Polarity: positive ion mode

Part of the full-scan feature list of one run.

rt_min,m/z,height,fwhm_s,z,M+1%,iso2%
13.03,438.402,1.2e1,4,-,-,-
13.03,590.416,8.1e0,3,-,-,-
13.04,142.991,2.0e1,4,-,-,-
13.04,874.547,1.2e1,4,-,-,-
13.04,101.511,1.1e1,22,-,-,-
13.05,364.346,2.2e1,4,-,-,-
13.05,711.484,1.7e1,5,-,-,-
13.05,588.379,1.4e1,4,-,-,-
13.05,156.991,8.2e0,7,-,-,-
13.07,182.975,4.1e1,3,-,-,-
13.07,468.396,1.5e1,3,-,-,-
13.07,145.964,1.4e1,4,-,-,-
13.09,110.024,3.2e1,11,-,-,-
13.09,385.310,1.9e1,3,-,-,-
13.09,101.010,8.9e0,5,-,-,-
13.10,111.526,4.7e1,11,-,-,-
13.10,570.472,3.0e1,10,-,-,-
13.10,531.403,2.9e1,7,-,-,-
13.10,142.999,1.8e1,4,-,-,-
13.10,128.963,1.2e1,3,-,-,-
13.11,141.966,4.7e1,5,-,-,-
13.11,115.970,2.5e1,10,-,-,-
13.11,165.998,1.5e1,5,-,-,-
13.12,182.972,3.8e1,7,-,-,-
13.12,319.292,1.3e1,8,-,-,-
13.12,408.365,1.6e1,6,-,-,-
13.12,339.295,1.1e1,5,-,-,-
13.14,526.445,2.6e1,2,-,-,-
13.14,364.342,1.5e1,5,-,-,-
13.15,113.018,2.8e1,4,-,-,-
13.15,113.971,2.3e1,9,-,-,-
13.15,537.191,1.6e1,4,-,-,-
13.16,140.998,3.1e1,7,-,-,-
13.17,141.968,4.4e1,4,-,-,-
13.17,145.960,1.7e1,5,-,-,-
13.17,117.968,1.4e1,10,-,-,-
13.17,137.970,1.2e1,6,-,-,-
13.18,154.973,1.8e1,4,-,-,-
13.18,156.998,1.3e1,8,-,-,-
13.19,493.180,2.4e1,10,-,-,-
13.19,448.264,2.0e1,6,-,-,-
13.20,491.173,2.9e1,4,-,-,-
13.21,115.972,2.6e1,4,-,-,-
13.22,457.250,2.6e1,5,-,-,-
13.23,539.201,4.8e1,7,-,-,-
13.23,917.535,3.3e1,5,-,-,-
13.23,715.225,8.1e0,4,-,-,-
13.24,263.248,3.1e1,6,-,-,-
13.25,435.263,4.9e1,11,-,-,-
13.25,112.525,2.5e1,9,-,-,-
13.25,488.171,1.1e1,3,-,-,-
13.26,419.273,1.2e1,4,-,-,-
13.26,179.003,9.1e0,2,-,-,-
13.28,243.894,2.4e1,8,-,-,-
13.28,117.964,1.1e1,4,-,-,-
13.28,975.456,9.1e0,3,-,-,-
13.28,141.004,2.4e1,6,-,-,-
13.28,570.473,1.9e1,6,-,-,-
13.28,509.423,1.4e1,4,-,-,-
13.29,270.610,1.6e1,5,-,-,-
13.29,101.073,1.5e1,6,-,-,-
13.29,436.258,1.5e1,4,-,-,-
13.30,917.524,4.3e1,5,-,-,-
13.30,291.617,1.7e1,4,-,-,-
13.31,292.111,9.1e0,4,-,-,-
13.32,639.129,2.2e1,5,-,-,-
13.32,467.275,1.7e1,6,-,-,-
13.33,510.445,9.1e0,5,-,-,-
13.34,536.201,3.1e1,8,-,-,-
13.34,506.270,2.5e1,6,-,-,-
13.34,224.002,2.2e1,9,-,-,-
13.34,142.991,1.2e1,3,-,-,-
13.34,184.994,4.3e1,11,-,-,-
13.34,537.198,4.2e1,7,-,-,-
13.34,304.988,2.8e1,7,-,-,-
13.34,141.991,2.5e1,7,-,-,-
13.34,641.141,1.5e1,3,-,-,-
13.35,526.443,2.1e1,6,-,-,-
13.35,145.965,1.9e1,5,-,-,-
13.35,492.185,9.1e0,3,-,-,-
13.35,101.015,8.6e0,5,-,-,-
13.35,636.125,8.1e0,5,-,-,-
13.36,491.284,3.7e1,10,-,-,-
13.36,300.987,2.1e1,10,-,-,-
13.36,987.528,2.0e1,2,-,-,-
13.36,967.550,1.8e1,9,-,-,-
13.36,165.999,1.1e1,3,-,-,-
13.37,143.964,3.8e1,3,-,-,-
13.37,271.102,3.5e1,9,-,-,-
13.37,270.605,2.2e1,5,-,-,-
13.37,511.741,2.0e1,6,-,-,-
13.38,417.250,4.7e1,7,-,-,-
13.38,182.975,3.5e1,4,-,-,-
13.38,339.293,1.3e1,3,-,-,-
13.38,284.922,1.2e1,8,-,-,-
13.39,711.214,2.8e1,11,-,-,-
13.39,542.193,1.8e1,5,-,-,-
13.39,115.969,2.9e1,12,-,-,-
13.39,482.414,2.7e1,5,-,-,-
13.39,713.206,1.0e1,3,-,-,-
